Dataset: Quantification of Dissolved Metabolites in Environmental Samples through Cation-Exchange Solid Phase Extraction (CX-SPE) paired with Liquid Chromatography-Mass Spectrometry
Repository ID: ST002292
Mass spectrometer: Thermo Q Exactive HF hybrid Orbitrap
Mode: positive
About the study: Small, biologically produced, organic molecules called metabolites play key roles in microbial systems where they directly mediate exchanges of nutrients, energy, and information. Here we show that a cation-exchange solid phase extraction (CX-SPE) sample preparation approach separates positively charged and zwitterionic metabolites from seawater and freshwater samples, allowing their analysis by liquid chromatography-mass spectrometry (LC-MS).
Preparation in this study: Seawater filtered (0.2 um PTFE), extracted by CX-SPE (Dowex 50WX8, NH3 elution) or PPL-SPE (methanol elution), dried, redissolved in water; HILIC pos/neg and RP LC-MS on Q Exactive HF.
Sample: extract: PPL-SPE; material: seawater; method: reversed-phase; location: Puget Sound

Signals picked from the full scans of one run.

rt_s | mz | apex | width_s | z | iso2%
659 | 394.353 | 6.5e5 | 4 | 1 | -
663 | 252.139 | 1.0e6 | 3 | 2 | -
667 | 102.034 | 2.8e7 | 576 | - | -
670 | 306.291 | 7.1e5 | 10 | 1 | -
679 | 306.291 | 1.5e6 | 4 | 1 | 2
680 | 390.285 | 5.8e5 | 5 | 1 | -
697 | 208.040 | 3.1e6 | 496 | - | -
697 | 180.045 | 2.4e6 | 415 | - | -
697 | 198.011 | 9.7e5 | 468 | - | -
713 | 420.333 | 1.3e6 | 3 | 1 | 4
713 | 425.288 | 1.1e6 | 3 | 1 | 3
724 | 122.547 | 1.7e7 | 448 | - | -
724 | 123.049 | 1.9e6 | 443 | - | -
724 | 406.217 | 5.2e5 | 5 | 1 | 5
724 | 110.020 | 3.7e6 | 637 | - | -
735 | 382.311 | 2.6e6 | 3 | 1 | 3
735 | 406.217 | 1.9e6 | 3 | 1 | 5
738 | 284.295 | 1.8e6 | 3 | 1 | 3
752 | 310.311 | 2.8e6 | 7 | 1 | 2
763 | 228.196 | 7.5e5 | 4 | 1 | -
763 | 338.342 | 8.3e5 | 15 | 1 | 3
764 | 124.544 | 4.8e5 | 396 | - | -
766 | 336.326 | 5.5e5 | 3 | 1 | -
776 | 312.327 | 1.0e6 | 5 | 1 | 3
777 | 338.342 | 2.2e6 | 3 | 1 | 3
784 | 111.040 | 3.0e6 | 570 | - | -
785 | 338.342 | 4.4e7 | 3 | 1 | 2
785 | 250.188 | 1.3e6 | 3 | 2 | -
785 | 675.677 | 6.9e5 | 2 | 1 | 12
785 | 229.675 | 5.1e5 | 3 | 2 | -
786 | 391.285 | 6.5e5 | 3 | 1 | -
791 | 364.358 | 1.3e6 | 4 | 1 | 3
802 | 111.021 | 5.1e5 | 34 | - | -
807 | 111.021 | 5.1e5 | 3 | - | -
808 | 366.374 | 1.0e6 | 3 | 1 | 3
810 | 340.358 | 6.5e5 | 3 | 1 | -
810 | 111.021 | 5.3e5 | 9 | - | -
812 | 92.038 | 7.6e5 | 393 | - | -
815 | 366.374 | 8.0e5 | 4 | 1 | 3
821 | 111.021 | 5.4e5 | 3 | - | -
832 | 531.409 | 8.2e5 | 3 | 1 | 6
842 | 111.021 | 5.6e5 | 26 | - | -
856 | 536.166 | 1.0e6 | 3 | 1 | 25
864 | 111.021 | 5.5e5 | 16 | - | -
865 | 537.536 | 1.4e6 | 4 | 1 | 8
877 | 515.414 | 3.1e6 | 3 | 1 | 5
877 | 537.396 | 2.7e6 | 3 | 1 | 6
877 | 532.440 | 5.8e6 | 3 | 1 | 5
877 | 560.471 | 1.4e6 | 3 | 1 | 6
879 | 512.505 | 9.9e5 | 5 | 1 | 7
884 | 610.185 | 8.3e5 | 3 | 1 | 34
887 | 565.568 | 1.1e6 | 4 | 1 | 8
892 | 663.455 | 1.2e6 | 3 | 1 | 11
892 | 680.481 | 9.7e5 | 3 | 1 | 11
892 | 708.512 | 5.1e5 | 3 | 1 | 12
914 | 540.536 | 8.3e5 | 7 | 1 | 8
914 | 111.021 | 7.6e5 | 85 | - | -
914 | 131.534 | 5.6e5 | 179 | - | -
937 | 100.113 | 4.7e6 | 449 | - | -
1073 | 144.982 | 5.5e5 | 239 | - | -
1074 | 225.196 | 2.6e6 | 223 | 1 | -
1076 | 282.132 | 5.5e5 | 137 | - | -
1078 | 111.092 | 2.7e7 | 1 | - | -
1078 | 190.109 | 1.4e6 | 1 | - | -
1078 | 114.092 | 8.6e5 | 1 | - | -
1078 | 150.103 | 2.9e6 | 1 | - | -
1078 | 165.114 | 2.6e6 | 1 | - | -
1078 | 138.103 | 2.4e6 | 1 | - | -
1078 | 123.092 | 5.1e5 | 1 | - | -
